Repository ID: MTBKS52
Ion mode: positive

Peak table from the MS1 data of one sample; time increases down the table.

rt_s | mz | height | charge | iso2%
1036 | 586.530 | 1.4e1 | - | -
1036 | 505.454 | 8.1e0 | - | -
1036 | 273.175 | 3.4e1 | - | -
1036 | 594.595 | 3.4e1 | - | -
1036 | 692.714 | 1.5e1 | - | -
1036 | 675.660 | 9.1e0 | - | -
1037 | 552.558 | 3.0e1 | - | -
1037 | 217.109 | 2.7e1 | - | -
1037 | 658.632 | 2.2e1 | - | -
1037 | 588.552 | 1.9e1 | - | -
1037 | 607.612 | 1.9e1 | - | -
1037 | 565.578 | 1.5e1 | - | -
1037 | 158.968 | 2.5e1 | - | -
1037 | 652.674 | 2.1e1 | - | -
1037 | 393.293 | 1.3e1 | - | -
1038 | 610.628 | 2.9e1 | - | -
1038 | 674.653 | 1.7e1 | - | -
1038 | 273.172 | 4.8e1 | - | -
1039 | 646.634 | 3.2e1 | - | -
1039 | 550.539 | 3.2e1 | - | -
1039 | 676.670 | 2.8e1 | - | -
1039 | 633.598 | 2.0e1 | - | -
1039 | 331.218 | 1.2e1 | - | -
1039 | 607.476 | 9.1e0 | - | -
1040 | 622.629 | 4.2e1 | - | -
1040 | 568.587 | 3.1e1 | - | -
1040 | 619.599 | 2.0e1 | - | -
1040 | 630.606 | 1.8e1 | - | -
1040 | 520.474 | 1.8e1 | - | -
1040 | 522.508 | 1.6e1 | - | -
1040 | 422.385 | 1.0e1 | - | -
1040 | 648.647 | 3.3e1 | - | -
1040 | 600.564 | 1.8e1 | - | -
1040 | 229.148 | 1.6e1 | - | -
1040 | 315.180 | 9.1e0 | - | -
1041 | 554.564 | 3.6e1 | - | -
1041 | 664.679 | 2.6e1 | - | -
1041 | 158.965 | 2.0e1 | - | -
1041 | 529.453 | 1.5e1 | - | -
1042 | 582.603 | 3.2e1 | - | -
